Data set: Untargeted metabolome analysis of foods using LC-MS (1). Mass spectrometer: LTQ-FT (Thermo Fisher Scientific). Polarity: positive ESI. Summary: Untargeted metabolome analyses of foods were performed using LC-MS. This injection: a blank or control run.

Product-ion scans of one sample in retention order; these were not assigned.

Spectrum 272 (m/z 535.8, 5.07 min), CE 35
- 256.0: 110
- 283.2: 226
- 293.9: 205
- 312.2: 572
- 378.0: 220
- 395.4: 180
- 424.0: 938
- 446.8: 136
- 490.4: 571
- 491.2: 142
- 500.7: 245
- 504.2: 69
- 516.4: 472
- 517.4: 257
- 523.7: 612
- 528.4: 999

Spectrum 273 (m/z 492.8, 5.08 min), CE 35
- 181.5: 56
- 242.3: 120
- 254.7: 83
- 256.3: 94
- 270.2: 158
- 273.3: 91
- 312.7: 71
- 347.0: 255
- 379.5: 66
- 380.2: 91
- 403.0: 61
- 412.1: 381
- 413.9: 72
- 416.6: 421
- 418.9: 381
- 447.2: 999
- 451.9: 763
- 457.0: 283
- 461.0: 238
- 463.4: 297
- 469.2: 76
- 471.0: 134
- 474.2: 86
- 475.4: 656
- 479.0: 88
- 479.9: 307
- 492.9: 87

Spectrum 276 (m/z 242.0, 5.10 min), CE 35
- 200.9: 999
- 201.8: 43
- 214.2: 68

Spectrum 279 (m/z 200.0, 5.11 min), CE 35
- 106.9: 66
- 158.8: 999

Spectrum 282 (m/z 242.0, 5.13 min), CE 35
- 200.9: 999
- 213.9: 106

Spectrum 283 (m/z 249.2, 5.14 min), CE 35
- 100.8: 55
- 114.8: 234
- 116.9: 115
- 173.1: 999
- 175.0: 119
- 192.8: 63
- 203.1: 198
- 220.9: 87
- 230.9: 159

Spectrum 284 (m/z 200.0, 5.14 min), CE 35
- 144.1: 44
- 158.9: 999
- 182.2: 40
- 188.6: 94

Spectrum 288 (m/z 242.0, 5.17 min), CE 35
- 198.1: 75
- 200.9: 999
- 213.9: 79
- 224.2: 56

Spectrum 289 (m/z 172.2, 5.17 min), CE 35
- 112.6: 71
- 130.8: 999
- 136.3: 55
- 154.1: 571

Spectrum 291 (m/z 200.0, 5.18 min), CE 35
- 158.9: 999
- 182.1: 66

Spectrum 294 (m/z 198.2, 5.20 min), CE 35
- 70.0: 231
- 72.0: 145
- 81.1: 588
- 83.0: 148
- 86.0: 230
- 92.8: 613
- 95.0: 513
- 96.9: 999
- 99.0: 99
- 107.0: 409
- 121.1: 733
- 124.9: 319
- 128.1: 268
- 135.3: 442
- 154.3: 81
- 157.0: 641
- 170.5: 101
- 180.1: 214

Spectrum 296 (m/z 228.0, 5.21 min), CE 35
- 186.9: 999
- 218.9: 103

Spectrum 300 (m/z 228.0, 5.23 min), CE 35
- 109.1: 44
- 181.9: 52
- 186.9: 999
- 204.8: 52
- 207.4: 40

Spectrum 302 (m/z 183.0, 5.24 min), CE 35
- 141.9: 999

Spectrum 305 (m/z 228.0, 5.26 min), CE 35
- 186.9: 999

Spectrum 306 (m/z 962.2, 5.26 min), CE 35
- 556.0: 352
- 677.2: 488
- 738.6: 999
- 908.9: 251

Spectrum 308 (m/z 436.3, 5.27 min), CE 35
- 172.0: 44
- 272.0: 50
- 390.9: 999
- 391.5: 211

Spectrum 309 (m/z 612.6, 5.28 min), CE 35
- 399.4: 999

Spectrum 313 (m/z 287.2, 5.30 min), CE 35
- 240.9: 951
- 242.2: 355
- 243.9: 450
- 245.8: 795
- 266.1: 420
- 269.3: 999

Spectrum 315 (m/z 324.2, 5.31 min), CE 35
- 268.2: 105
- 269.2: 999

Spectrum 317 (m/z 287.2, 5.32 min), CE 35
- 122.0: 49
- 153.1: 56
- 184.6: 221
- 197.2: 81
- 199.0: 999
- 209.2: 83
- 225.5: 202
- 227.2: 134
- 229.3: 149
- 241.2: 206
- 246.0: 261
- 269.2: 330
- 270.7: 129

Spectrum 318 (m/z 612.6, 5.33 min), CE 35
- 267.1: 40
- 358.2: 172
- 379.4: 63
- 489.4: 89
- 525.6: 216
- 545.2: 146
- 591.3: 103
- 595.2: 999

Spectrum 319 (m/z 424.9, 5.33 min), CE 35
- 152.8: 148
- 171.6: 170
- 203.1: 79
- 232.8: 274
- 271.0: 71
- 344.8: 273
- 352.5: 999
- 363.0: 200
- 369.0: 132
- 380.7: 528
- 383.3: 155
- 384.1: 791
- 393.5: 71
- 407.5: 302
- 409.1: 94

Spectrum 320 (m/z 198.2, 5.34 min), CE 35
- 66.8: 50
- 68.9: 235
- 70.1: 43
- 72.0: 236
- 80.9: 446
- 83.0: 578
- 85.7: 70
- 91.2: 56
- 92.9: 748
- 94.9: 218
- 97.1: 369
- 99.0: 95
- 99.9: 131
- 107.1: 454
- 109.2: 148
- 110.2: 85
- 111.0: 386
- 114.0: 103
- 121.1: 275
- 122.0: 103
- 124.8: 176
- 128.1: 477
- 134.8: 111
- 137.4: 51
- 138.0: 43
- 139.2: 145
- 142.0: 310
- 156.8: 999
- 163.5: 84
- 171.2: 89
- 180.0: 481
- 180.7: 68
- 182.9: 54
- 198.2: 56

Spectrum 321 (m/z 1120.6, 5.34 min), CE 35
- 534.4: 248
- 552.7: 95
- 632.2: 259
- 870.0: 85
- 1097.5: 999

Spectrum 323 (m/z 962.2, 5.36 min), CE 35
- 684.0: 296
- 841.6: 999

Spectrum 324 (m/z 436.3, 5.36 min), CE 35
- 227.1: 60
- 260.9: 55
- 308.9: 124
- 328.0: 42
- 363.0: 44
- 391.1: 999
- 408.2: 48

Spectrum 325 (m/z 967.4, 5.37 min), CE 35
- 923.5: 316
- 939.2: 999

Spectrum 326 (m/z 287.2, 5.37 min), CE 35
- 125.2: 232
- 151.3: 417
- 160.9: 273
- 177.1: 412
- 187.1: 342
- 190.1: 379
- 208.9: 999
- 225.3: 267
- 256.4: 292
- 266.2: 222
- 269.1: 527

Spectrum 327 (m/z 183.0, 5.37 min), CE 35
- 141.9: 999

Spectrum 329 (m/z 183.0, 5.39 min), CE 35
- 141.8: 999

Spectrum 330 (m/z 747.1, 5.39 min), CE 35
- 246.2: 270
- 322.2: 224
- 675.4: 638
- 696.3: 850
- 729.2: 997
- 744.7: 999

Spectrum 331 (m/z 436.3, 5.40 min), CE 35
- 279.4: 129
- 391.2: 999
- 418.4: 89

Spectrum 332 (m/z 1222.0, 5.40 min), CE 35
- 616.3: 71
- 866.1: 140
- 878.3: 268
- 890.1: 94
- 978.1: 522
- 990.2: 754
- 1090.1: 999
- 1090.7: 86
- 1222.0: 704

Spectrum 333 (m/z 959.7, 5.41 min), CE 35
- 583.2: 598
- 645.4: 247
- 749.7: 999
- 841.9: 235
- 893.7: 464

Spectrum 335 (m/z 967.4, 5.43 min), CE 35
- 434.7: 999
- 684.0: 347
- 802.8: 420

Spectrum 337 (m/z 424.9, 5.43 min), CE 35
- 174.8: 92
- 187.2: 70
- 207.6: 107
- 241.4: 70
- 267.0: 67
- 297.3: 76
- 299.4: 62
- 307.3: 148
- 325.2: 165
- 326.1: 110
- 363.2: 79
- 365.5: 50
- 368.1: 192
- 369.0: 49
- 379.3: 183
- 380.1: 92
- 383.5: 524
- 384.3: 434
- 392.4: 274
- 395.2: 230
- 396.0: 395
- 401.9: 184
- 402.8: 57
- 403.9: 296
- 404.9: 106
- 406.9: 999
- 407.7: 653
- 410.2: 57
- 415.7: 474

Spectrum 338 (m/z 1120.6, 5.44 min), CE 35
- 990.0: 937
- 1099.0: 999

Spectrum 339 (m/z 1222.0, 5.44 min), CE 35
- 551.2: 161
- 554.2: 329
- 877.9: 355
- 879.3: 230
- 978.7: 768
- 990.3: 252
- 1089.9: 956
- 1222.2: 999

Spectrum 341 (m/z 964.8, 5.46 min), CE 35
- 638.9: 999
